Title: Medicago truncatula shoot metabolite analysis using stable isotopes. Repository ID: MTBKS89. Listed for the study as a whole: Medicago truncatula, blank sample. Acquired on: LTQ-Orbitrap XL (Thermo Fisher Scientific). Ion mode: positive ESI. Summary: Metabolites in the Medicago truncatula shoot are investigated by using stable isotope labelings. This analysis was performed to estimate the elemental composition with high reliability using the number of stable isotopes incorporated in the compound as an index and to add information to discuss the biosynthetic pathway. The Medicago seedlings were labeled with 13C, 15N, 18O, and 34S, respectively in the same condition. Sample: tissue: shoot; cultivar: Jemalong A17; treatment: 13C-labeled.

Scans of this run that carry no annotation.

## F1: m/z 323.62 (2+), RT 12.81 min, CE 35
513.20 49
512.26 65
511.34 39
380.32 54
379.21 91
378.21 69
377.24 23
315.35 68
314.60 100
305.19 14
291.87 44
291.06 27
257.29 42
256.48 91
247.57 20
135.07 95
134.11 68
133.02 18

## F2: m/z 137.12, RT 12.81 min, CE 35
91.15 14
90.02 100

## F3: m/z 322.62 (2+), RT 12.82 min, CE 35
512.29 40
511.33 54
510.29 49
380.40 18
379.27 55
378.28 95
377.20 72
376.12 25
314.34 100
313.59 73
290.50 53
284.43 23
256.41 85
255.47 52
247.47 21
135.16 67
134.06 73
133.07 34

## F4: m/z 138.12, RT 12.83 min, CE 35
91.06 100
90.01 74

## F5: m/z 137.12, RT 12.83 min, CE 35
125.17 2
116.25 2
91.10 15
90.02 100

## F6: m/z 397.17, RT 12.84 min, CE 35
352.26 100
351.32 30
308.30 5
140.05 2
122.08 7

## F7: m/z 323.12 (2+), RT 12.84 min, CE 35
512.31 58
511.24 62
380.23 29
379.23 88
378.22 100
377.24 50
315.33 19
314.70 77
314.04 88
305.11 40
291.01 59
284.52 28
276.98 27
256.85 57
256.05 62
135.02 83
134.07 78
133.02 31

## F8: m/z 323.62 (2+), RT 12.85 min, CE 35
513.23 33
512.30 58
511.35 38
380.25 46
379.21 95
378.25 67
315.81 20
315.03 100
314.16 35
306.17 28
305.15 38
291.50 44
284.99 25
278.03 29
257.21 48
256.49 69
135.04 76
134.05 59

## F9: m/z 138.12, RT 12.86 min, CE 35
91.09 100
90.08 73

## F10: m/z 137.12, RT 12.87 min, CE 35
91.03 17
90.04 100

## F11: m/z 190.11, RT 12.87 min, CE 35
173.12 100
172.23 5
144.09 3
143.10 23

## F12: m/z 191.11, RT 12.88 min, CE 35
174.11 100
173.15 7
144.12 27

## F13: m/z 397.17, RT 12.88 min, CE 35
379.13 4
352.30 100
351.39 21
308.33 5
140.12 2
122.14 6

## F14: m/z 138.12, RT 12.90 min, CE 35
91.06 100
90.02 66

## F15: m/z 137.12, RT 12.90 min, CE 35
91.08 18
90.02 100

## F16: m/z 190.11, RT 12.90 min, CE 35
173.09 100
172.26 4
144.16 4
143.10 23

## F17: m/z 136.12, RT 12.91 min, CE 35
119.04 2
90.08 50
89.04 100

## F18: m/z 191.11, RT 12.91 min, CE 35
174.09 100
144.09 27

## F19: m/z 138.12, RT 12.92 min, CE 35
91.03 100
90.02 62

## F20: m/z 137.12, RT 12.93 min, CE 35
91.15 19
90.02 100

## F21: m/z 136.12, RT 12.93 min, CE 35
90.05 55
89.04 100

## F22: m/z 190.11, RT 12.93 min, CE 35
173.11 100
172.25 4
144.14 3
143.14 25

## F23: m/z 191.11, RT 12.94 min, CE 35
174.08 100
173.25 7
144.13 28

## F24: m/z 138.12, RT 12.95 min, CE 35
91.06 100
90.02 62

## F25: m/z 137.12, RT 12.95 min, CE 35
91.06 19
90.00 100

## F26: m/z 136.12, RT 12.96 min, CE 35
90.02 55
89.00 100

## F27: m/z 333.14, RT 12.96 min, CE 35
317.86 100
299.95 41
291.23 3
290.17 5
282.16 7
256.07 6
167.10 2

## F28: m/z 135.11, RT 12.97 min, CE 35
107.16 3
89.03 100
88.02 99

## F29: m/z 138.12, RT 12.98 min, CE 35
91.06 100
90.06 67

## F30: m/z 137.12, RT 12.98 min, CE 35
91.05 19
90.04 100

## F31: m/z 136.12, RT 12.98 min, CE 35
90.07 54
89.03 100

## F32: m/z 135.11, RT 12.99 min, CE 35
106.99 3
89.03 99
88.02 100

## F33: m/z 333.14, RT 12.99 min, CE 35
317.97 100
317.21 14
300.17 35
299.51 10
291.26 5
290.22 5
282.16 7
256.03 5
170.16 2
169.14 3
168.15 3
167.14 3

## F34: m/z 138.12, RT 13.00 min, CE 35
91.07 100
90.08 64

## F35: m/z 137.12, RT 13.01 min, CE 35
91.07 18
90.07 100

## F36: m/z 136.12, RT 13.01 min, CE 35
90.03 51
89.04 100

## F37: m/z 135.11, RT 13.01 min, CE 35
107.06 3
89.04 95
88.03 100

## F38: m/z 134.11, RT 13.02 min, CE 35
88.01 40
87.01 100

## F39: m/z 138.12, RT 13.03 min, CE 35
91.04 100
90.07 67

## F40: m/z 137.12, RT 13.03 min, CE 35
91.04 18
90.04 100

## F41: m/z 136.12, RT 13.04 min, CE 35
90.05 51
89.02 100

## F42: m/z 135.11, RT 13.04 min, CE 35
107.12 4
89.00 100
88.01 100

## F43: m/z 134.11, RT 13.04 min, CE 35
88.02 43
87.00 100

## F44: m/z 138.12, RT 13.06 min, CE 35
91.06 100
90.05 68

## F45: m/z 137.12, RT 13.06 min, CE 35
91.11 18
90.02 100

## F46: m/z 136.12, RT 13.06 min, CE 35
90.02 51
89.03 100

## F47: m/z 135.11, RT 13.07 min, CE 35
118.06 2
117.06 2
107.16 5
93.07 2
89.01 100
88.00 97

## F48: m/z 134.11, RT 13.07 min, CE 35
117.10 2
116.08 3
88.02 49
87.00 100

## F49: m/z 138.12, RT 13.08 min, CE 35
91.06 100
90.08 68

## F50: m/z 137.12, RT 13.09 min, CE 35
91.15 17
90.06 100

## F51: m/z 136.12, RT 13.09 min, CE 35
90.03 44
89.05 100

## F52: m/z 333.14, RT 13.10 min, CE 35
317.97 100
317.35 52
316.31 3
300.13 43
299.50 21
291.19 6
290.26 8
289.27 2
282.15 9
170.13 3
169.16 5
168.18 5
167.19 5

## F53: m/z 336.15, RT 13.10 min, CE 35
319.01 100
318.38 32
304.93 3
300.98 59
292.21 8
291.24 12
283.13 8
171.11 4
170.19 8
169.14 9
168.08 4

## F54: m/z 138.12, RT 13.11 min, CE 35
91.06 100
90.06 80

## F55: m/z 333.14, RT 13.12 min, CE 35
317.90 100
300.00 43
291.21 3
290.13 3
282.05 6
170.12 3
169.14 4
168.18 4
167.12 3

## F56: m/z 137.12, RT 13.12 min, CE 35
91.04 16
90.03 100

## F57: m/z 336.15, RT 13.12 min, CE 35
318.96 100
317.92 33
304.49 2
301.11 40
300.13 10
292.25 9
291.22 18
290.20 4
283.21 5
171.13 6
170.12 14
169.17 15
168.13 8
167.10 2

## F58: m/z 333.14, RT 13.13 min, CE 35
316.94 100
316.15 20
315.32 2
299.01 43
298.24 6
290.29 4
289.22 4
281.17 7
169.12 3
168.16 6
167.12 9
166.09 15

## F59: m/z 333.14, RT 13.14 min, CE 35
318.94 17
317.96 100
316.97 100
301.13 7
300.03 36
299.03 31
292.26 2
291.26 5
290.25 2
282.21 5
281.22 4
171.21 3
170.19 6
169.24 7
168.13 6
167.17 5
166.04 5

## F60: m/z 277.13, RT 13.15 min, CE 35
259.11 3
141.07 86
140.05 100

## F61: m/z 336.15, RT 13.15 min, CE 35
318.96 100
318.14 28
317.23 3
305.06 2
300.96 53
292.23 7
291.24 12
290.18 3
283.25 8
171.17 6
170.18 15
169.16 17
168.11 8
167.12 2

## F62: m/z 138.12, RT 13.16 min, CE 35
91.04 100

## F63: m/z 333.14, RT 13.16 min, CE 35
316.89 100
298.92 45
290.33 2
289.17 3
281.28 6
169.16 3
168.12 4
167.09 6
166.09 11

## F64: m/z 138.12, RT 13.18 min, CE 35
120.07 2
91.04 100
90.07 81

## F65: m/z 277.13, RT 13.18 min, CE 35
260.20 4
259.30 5
141.02 74
140.11 100

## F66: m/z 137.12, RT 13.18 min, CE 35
91.05 14
90.03 100

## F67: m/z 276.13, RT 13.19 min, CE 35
259.11 19
258.36 9
257.55 2
141.10 34
140.10 100
139.09 58

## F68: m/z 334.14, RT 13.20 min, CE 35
327.59 2
326.75 2
319.09 100
318.42 31
301.16 42
300.51 8
292.31 5
291.18 11
290.07 2
283.11 8
171.14 4
170.12 12
169.15 11
168.19 5

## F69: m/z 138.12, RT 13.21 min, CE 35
121.15 2
120.04 3
119.04 2
95.14 2
91.06 100
90.08 89

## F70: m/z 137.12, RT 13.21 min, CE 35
120.13 3
118.95 2
95.07 2
91.06 15
90.03 100

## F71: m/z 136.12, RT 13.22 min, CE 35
119.11 5
117.92 3
90.08 44
89.07 100

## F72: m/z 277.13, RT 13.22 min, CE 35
268.24 3
262.33 2
260.11 38
259.28 23
235.20 2
233.09 4
231.96 6
231.02 4
157.20 7
156.16 7
141.10 77
140.07 100
119.92 2

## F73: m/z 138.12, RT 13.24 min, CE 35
120.14 4
91.09 100
90.06 89
81.08 2

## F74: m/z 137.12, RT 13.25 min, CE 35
120.08 2
119.10 2
95.08 2
91.01 13
90.01 100
